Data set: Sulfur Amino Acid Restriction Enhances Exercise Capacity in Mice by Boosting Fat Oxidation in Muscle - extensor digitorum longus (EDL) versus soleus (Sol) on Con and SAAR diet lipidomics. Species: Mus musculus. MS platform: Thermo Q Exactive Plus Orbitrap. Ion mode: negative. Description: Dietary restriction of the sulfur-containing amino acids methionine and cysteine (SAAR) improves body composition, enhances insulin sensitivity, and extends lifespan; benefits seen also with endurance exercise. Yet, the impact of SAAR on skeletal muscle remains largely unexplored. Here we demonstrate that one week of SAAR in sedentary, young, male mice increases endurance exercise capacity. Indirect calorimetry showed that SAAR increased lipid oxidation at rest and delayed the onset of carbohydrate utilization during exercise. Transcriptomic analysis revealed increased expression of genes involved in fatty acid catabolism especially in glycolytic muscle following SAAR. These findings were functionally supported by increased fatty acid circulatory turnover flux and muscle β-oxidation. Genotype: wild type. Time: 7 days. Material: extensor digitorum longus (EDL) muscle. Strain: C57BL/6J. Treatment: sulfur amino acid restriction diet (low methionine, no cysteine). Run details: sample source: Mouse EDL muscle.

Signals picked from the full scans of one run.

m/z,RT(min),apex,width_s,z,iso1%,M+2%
482.186,19.03,5.5e4,18,-,-,-
255.103,19.06,9.7e4,52,-,-,-
821.607,19.06,6.9e4,69,-,-,-
481.184,19.06,6.0e4,14,-,-,-
445.244,19.08,6.4e4,24,-,-,-
241.001,19.08,6.0e4,14,-,-,-
443.227,19.08,5.3e4,8,-,-,-
240.981,19.10,7.6e4,161,-,-,-
417.322,19.10,5.9e4,35,-,-,-
415.234,19.10,5.4e4,21,-,-,-
341.270,19.10,5.4e4,11,-,-,-
675.703,19.13,8.6e4,34,-,-,-
825.628,19.13,8.2e4,59,-,-,-
341.206,19.13,7.5e4,97,-,-,-
387.166,19.15,6.6e4,10,-,-,-
491.317,19.15,5.2e4,14,-,-,-
713.586,19.17,6.0e4,13,-,-,-
990.760,19.20,9.8e4,17,-,-,-
277.181,19.20,8.1e4,84,-,-,-
982.773,19.20,7.8e4,126,-,-,-
722.650,19.20,5.7e4,14,-,-,-
742.332,19.20,5.4e4,14,-,-,-
477.234,19.20,4.8e4,8,-,-,-
663.914,19.24,7.9e4,70,-,-,-
671.585,19.24,5.7e4,17,-,-,-
811.588,19.27,6.8e4,32,-,-,-
283.028,19.27,6.2e4,20,-,-,-
301.202,19.27,5.7e4,21,-,-,-
244.976,19.27,5.7e4,29,-,-,-
437.155,19.27,5.5e4,24,-,-,-
228.977,19.27,5.3e4,21,-,-,-
239.093,19.27,5.0e4,15,-,-,-
283.415,19.29,9.3e4,97,-,-,-
680.637,19.29,7.7e4,17,-,-,-
766.615,19.29,6.8e4,149,-,-,-
270.216,19.29,6.3e4,112,-,-,-
244.957,19.29,5.8e4,21,-,-,-
701.335,19.29,4.4e4,14,-,-,-
535.546,19.31,1.1e5,18,-,-,-
963.785,19.31,8.8e4,7,-,-,-
503.229,19.31,7.4e4,80,-,-,-
285.171,19.31,7.2e4,22,-,-,-
210.987,19.31,7.0e4,10,-,-,-
473.310,19.31,6.0e4,43,-,-,-
288.998,19.31,5.7e4,8,-,-,-
567.297,19.31,5.2e4,13,-,-,-
967.763,19.34,1.1e5,102,-,-,-
415.197,19.34,6.0e4,13,-,-,-
327.218,19.36,8.3e4,22,-,-,-
804.293,19.36,8.0e4,198,-,-,-
834.330,19.36,7.0e4,31,-,-,-
524.234,19.36,7.0e4,71,-,-,-
456.169,19.36,6.3e4,15,-,-,-
236.096,19.38,7.1e4,39,-,-,-
239.985,19.38,5.5e4,13,-,-,-
387.166,19.41,6.5e4,11,-,-,-
482.186,19.41,6.5e4,10,-,-,-
453.395,19.41,6.3e4,18,-,-,-
826.423,19.41,6.0e4,14,-,-,-
299.223,19.41,5.4e4,8,-,-,-
325.311,19.41,5.3e4,14,-,-,-
255.362,19.43,9.5e4,49,-,-,-
698.605,19.43,6.9e4,38,-,-,-
415.234,19.45,6.9e4,43,-,-,-
225.113,19.45,6.7e4,27,-,-,-
405.213,19.45,6.4e4,28,-,-,-
481.185,19.45,5.8e4,11,-,-,-
209.155,19.45,4.9e4,7,-,-,-
202.903,19.48,6.6e4,48,-,-,-
411.348,19.48,6.4e4,28,-,-,-
461.145,19.48,6.4e4,31,-,-,-
475.255,19.48,6.4e4,49,-,-,-
998.864,19.48,5.2e4,8,-,-,-
371.124,19.48,4.9e4,13,-,-,-
742.981,19.50,9.2e4,11,-,-,-
283.114,19.50,9.1e4,88,-,-,-
423.179,19.50,7.4e4,74,-,-,-
327.254,19.50,7.4e4,98,-,-,-
703.734,19.50,6.6e4,31,-,-,-
355.176,19.50,6.3e4,11,-,-,-
944.606,19.50,6.2e4,6,-,-,-
289.129,19.50,5.6e4,11,-,-,-
720.354,19.50,5.0e4,17,-,-,-
913.707,19.52,8.3e4,10,-,-,-
549.561,19.52,8.0e4,27,-,-,-
383.317,19.52,7.8e4,43,-,-,-
242.997,19.52,7.2e4,24,-,-,-
999.770,19.52,7.2e4,80,-,-,-
275.169,19.52,6.8e4,45,-,-,-
321.174,19.52,6.1e4,7,-,-,-
433.208,19.52,5.2e4,13,-,-,-
443.227,19.55,6.0e4,41,-,-,-
227.165,19.57,6.9e4,84,-,-,-
205.090,19.57,6.0e4,8,-,-,-
403.264,19.59,7.1e4,28,-,-,-
445.208,19.59,6.1e4,36,-,-,-
910.520,19.62,9.8e4,13,-,-,-
717.750,19.64,6.3e4,25,-,-,-
837.639,19.64,6.3e4,14,-,-,-
937.534,19.66,1.0e5,11,1,66,-
